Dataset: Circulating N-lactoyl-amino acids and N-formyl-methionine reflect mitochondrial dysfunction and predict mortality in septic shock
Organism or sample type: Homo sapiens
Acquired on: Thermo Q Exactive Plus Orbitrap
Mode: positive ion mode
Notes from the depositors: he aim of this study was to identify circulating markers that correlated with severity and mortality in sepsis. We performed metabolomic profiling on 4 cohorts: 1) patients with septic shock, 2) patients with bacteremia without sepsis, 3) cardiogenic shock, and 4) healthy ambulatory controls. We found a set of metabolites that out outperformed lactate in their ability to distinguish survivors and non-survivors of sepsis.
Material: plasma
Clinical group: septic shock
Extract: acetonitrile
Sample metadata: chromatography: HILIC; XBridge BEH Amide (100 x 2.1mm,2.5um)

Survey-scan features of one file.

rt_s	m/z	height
103	143.081	1.5e7
103	576.223	5.7e6
103	520.339	5.5e6
103	344.279	3.8e6
103	160.042	2.7e6
103	115.050	1.8e6
103	302.214	1.3e6
103	526.292	1.1e6
104	100.076	3.8e7
104	342.263	5.0e6
105	177.102	3.4e6
108	216.069	1.6e7
108	137.071	3.9e6
108	153.078	2.8e6
108	138.055	2.8e6
111	100.076	4.9e8
111	199.144	9.4e6
111	381.367	2.9e6
111	101.073	1.9e6
112	86.060	3.7e6
116	137.071	3.4e6
117	388.254	7.7e6
117	432.280	5.9e6
117	300.201	2.3e6
117	239.149	1.3e6
118	344.228	5.9e6
118	283.175	1.1e6
122	144.085	2.4e6
123	143.082	3.9e7
123	165.063	1.4e6
123	201.134	1.1e6
124	301.060	1.7e7
124	476.306	4.5e6
124	185.128	4.2e6
124	118.086	2.3e6
124	212.118	1.7e6
124	564.358	1.5e6
124	433.283	1.2e6
125	520.333	2.7e6
125	126.066	2.4e6
128	193.097	1.7e6
133	116.071	2.5e6
133	540.152	2.0e6
134	342.264	1.9e6
135	524.371	1.1e6
136	153.066	3.9e7
136	316.248	6.8e6
137	428.069	4.0e6
137	544.119	1.2e6
137	522.355	1.1e6
139	496.339	4.0e6
139	130.086	1.7e6
140	267.145	1.4e6
140	317.251	1.3e6
141	136.039	2.7e6
141	175.048	1.3e6
142	314.232	4.6e6
142	154.050	1.5e6
158	86.060	1.2e6
164	167.093	1.1e7
168	310.201	2.3e6
168	358.258	1.4e6
168	128.082	1.2e6
169	291.236	1.2e7
169	288.217	8.0e6
169	560.114	1.5e6
174	247.108	3.9e7
174	269.090	1.2e7
174	201.102	3.9e6
174	229.097	3.0e6
174	285.063	3.0e6
174	188.071	2.6e6
174	205.097	2.4e6
174	159.092	1.7e6
174	130.065	1.4e6
176	230.096	2.4e6
181	248.059	3.0e6
181	151.061	1.2e6
186	159.028	2.9e6
190	137.046	2.5e7
190	247.144	4.5e6
190	190.050	1.4e6
191	286.201	4.9e6
191	250.104	4.3e6
191	113.035	1.5e6
192	114.061	3.2e6
193	332.243	4.7e6
193	139.042	3.4e6
193	136.048	2.6e6
193	100.076	1.5e6
195	208.133	8.2e6
195	114.062	6.7e6
195	114.106	1.3e6
195	114.080	1.0e6
196	227.125	9.6e7
197	114.066	8.6e8
197	115.063	9.7e6
197	166.072	2.6e6
197	228.122	2.1e6
200	114.069	1.0e7
202	115.069	2.2e7
202	166.072	5.9e6
202	114.071	4.9e6
202	114.072	2.0e6
202	114.073	1.4e6
204	285.123	1.2e6
205	260.185	6.1e6
205	247.092	2.3e6
205	115.050	2.1e6
205	137.071	1.8e6
205	430.222	1.8e6
208	100.112	1.4e6
209	258.108	1.4e6
214	181.053	5.8e6
214	163.042	1.2e6
215	295.122	1.8e6
216	338.050	2.7e6
216	340.047	2.1e6
216	336.053	1.4e6
218	245.149	1.1e6
219	547.304	2.8e6
220	518.112	2.3e7
220	432.310	2.4e6
221	265.118	1.2e8
221	130.050	1.5e7
221	414.300	1.1e7
221	713.066	3.2e6
221	248.092	3.2e6
221	91.054	3.1e6
221	84.044	3.0e6
221	243.134	2.6e6
221	711.069	2.6e6
221	280.154	2.3e6
221	247.108	2.1e6
221	129.066	2.1e6
221	147.076	1.6e6
221	717.060	1.6e6
221	446.053	1.4e6
221	709.072	1.3e6
221	444.056	1.2e6
221	136.076	1.2e6
221	544.311	1.1e6
222	456.331	5.8e6
223	304.212	6.7e6
225	331.107	2.5e6
226	169.061	1.9e6
227	271.092	2.8e6
227	454.316	1.2e6
228	255.226	3.0e7
228	298.128	2.4e6
228	286.139	2.2e6
229	282.114	4.3e6
231	266.138	2.0e6
231	146.027	1.7e6
232	162.055	1.5e6
232	614.776	1.1e6
233	631.803	3.8e7
233	672.830	9.8e6
233	246.170	5.1e6
233	70.199	2.1e6
233	148.097	1.8e6
233	563.221	1.4e6
233	636.758	1.2e6
234	430.316	7.9e6
234	134.060	2.5e6
239	158.027	1.3e7
242	118.123	4.4e6
242	428.300	4.4e6
242	589.302	1.5e6
244	188.070	1.3e7
244	86.096	1.8e6
244	138.055	1.7e6
245	205.097	1.7e7
245	175.071	1.1e7
245	759.286	1.7e6
245	227.079	1.7e6
245	243.053	1.2e6
246	453.151	1.3e6
246	426.284	1.2e6
248	166.086	2.3e8
248	120.081	1.2e8
248	121.084	1.0e7
248	103.054	8.7e6
248	209.092	6.3e6
248	149.060	2.6e6
248	231.074	2.3e6
248	118.065	2.2e6
248	131.049	2.1e6
248	192.105	1.9e6
248	210.050	1.7e6
248	192.065	1.5e6
248	107.049	1.3e6
248	175.079	1.3e6
249	235.173	3.1e7
249	232.154	9.7e6
249	281.113	3.8e6
250	591.317	4.2e6
250	296.149	4.1e6
250	303.095	2.2e6
250	534.312	1.7e6
250	646.415	1.1e6
251	490.285	3.2e6
251	154.061	1.5e6
252	446.259	4.3e6
252	246.108	2.9e6
253	86.096	4.8e7
253	402.233	6.4e6
253	315.112	1.9e6
255	358.207	6.0e6
255	87.100	2.9e6
255	502.117	2.0e6
255	363.162	1.0e6
256	132.102	2.1e8
256	133.105	1.5e7
256	257.074	2.7e6
256	319.136	1.1e6
257	314.181	4.0e6
257	402.285	2.1e6
257	297.154	1.2e6
257	154.084	1.0e6
258	267.059	2.6e6
259	536.181	6.3e6
259	576.106	1.6e6
259	558.162	1.5e6
259	618.384	1.1e6
261	202.119	6.0e6
261	481.132	3.2e6
261	253.128	2.8e6
261	270.155	2.3e6
262	241.070	3.3e6
262	242.100	2.7e6
262	100.076	2.1e6
262	276.180	1.8e6
262	400.269	1.7e6
262	314.123	1.4e6
262	133.061	1.1e6
263	246.108	6.6e6
263	220.118	4.6e6
263	114.055	1.7e6
263	209.102	1.7e6
264	100.076	1.1e7
265	86.096	4.8e7
265	160.097	3.6e6
267	87.100	2.8e6
267	199.063	1.3e6
268	86.096	4.0e7
268	172.097	3.9e6
268	148.097	3.1e6
268	130.086	2.5e6
268	104.107	2.3e6
268	188.128	1.8e6
269	186.112	2.3e6
270	244.079	5.3e6
270	204.087	1.3e6
271	146.081	7.3e6
271	139.050	6.1e6
271	168.063	5.2e6
271	230.139	3.7e6
273	150.058	4.7e7
273	558.162	1.1e6
273	246.095	1.0e6
274	221.157	1.6e7
274	133.032	1.4e7
274	218.139	9.7e6
274	104.053	5.3e6
274	536.180	2.5e6
274	104.104	1.1e6
275	503.114	4.4e6
275	374.035	2.1e6
276	481.132	8.8e7
276	396.043	1.6e6
277	241.070	1.1e8
277	242.067	9.2e6
277	598.211	1.9e6
279	235.165	1.2e8
279	221.186	3.2e7
279	86.096	5.8e6
279	352.244	1.4e6
280	118.086	6.2e8
280	119.090	3.5e7
280	140.068	9.8e6
280	261.181	5.3e6
280	247.201	1.5e6
281	144.102	1.5e7
281	257.147	8.3e6
283	176.139	8.0e6
284	182.081	1.6e7
284	821.887	1.6e7
284	104.109	2.4e6
284	104.111	1.2e6
284	123.044	1.1e6
286	134.117	1.5e6
287	104.107	1.9e8
287	182.081	3.6e7
287	105.110	9.8e6
287	165.055	7.5e6
287	136.076	7.1e6
287	123.044	2.3e6
287	119.049	1.2e6
287	147.044	1.1e6
288	843.869	2.5e6
292	72.081	1.8e7
292	148.097	1.8e6
293	72.081	2.1e7
293	188.103	1.3e6
293	180.049	1.1e6
294	938.966	2.1e6
294	104.082	1.1e6
294	160.097	1.0e6
295	72.081	1.1e7
295	145.133	9.2e6
295	126.022	5.1e6
295	838.914	2.7e6
295	262.165	1.2e6
296	86.096	1.1e7
296	171.076	7.8e6
296	459.147	3.2e6
298	84.081	1.1e6
299	204.123	4.0e8
299	207.142	5.4e7
299	104.071	1.0e7
299	85.028	4.1e6
299	407.238	3.4e6
299	205.121	1.3e6
299	70.065	1.2e6
300	229.155	2.5e7
300	141.066	4.6e6
300	160.034	1.1e6
301	226.105	4.2e6
301	138.053	1.6e6
301	116.066	1.6e6
302	137.071	1.2e7
302	140.068	4.1e6
302	233.063	1.6e6
304	116.071	4.5e8
304	130.086	6.0e7
304	117.074	2.6e7
304	118.086	1.5e7
304	70.065	1.0e7
304	84.081	6.2e6
304	199.069	1.1e6
304	162.112	1.1e6
305	203.053	6.9e7
305	209.073	3.8e7
305	205.068	2.7e7
305	481.132	4.3e6
305	173.092	3.9e6
305	186.112	3.6e6
305	244.079	3.4e6
305	241.154	2.8e6
305	250.099	2.1e6
306	271.047	2.7e6
306	208.069	2.2e6
306	174.087	1.6e6
306	648.335	1.2e6
306	118.122	1.1e6
306	182.048	1.0e6
307	231.055	8.3e6
307	182.081	2.9e6
307	249.065	1.6e6
307	190.059	1.5e6
307	148.097	1.2e6
307	86.060	1.1e6
308	248.149	2.9e7
308	147.047	1.4e7
308	164.074	1.0e7
308	282.119	9.0e6
308	198.087	3.4e6
308	316.107	1.3e6
309	141.066	2.0e7
309	123.055	5.0e6
310	157.061	3.1e7
310	198.097	3.9e6
310	312.111	3.3e6
310	370.063	2.8e6
310	111.055	2.4e6
310	180.087	2.2e6
310	204.118	1.9e6
310	318.131	1.7e6
310	188.128	1.6e6
310	186.107	1.2e6
312	414.053	2.1e7
312	247.092	1.1e7
312	476.148	7.3e6
312	498.130	4.4e6
312	241.070	2.7e6
312	432.158	1.5e6
313	104.071	1.3e7
313	347.095	2.1e6
314	286.119	1.6e6
314	201.030	1.1e6
315	162.112	1.8e7
315	402.126	7.4e6
315	106.086	2.4e6
315	353.084	1.8e6
315	127.050	1.8e6
315	263.074	1.4e6
315	128.071	1.4e6
315	146.092	1.2e6
316	302.121	1.2e6
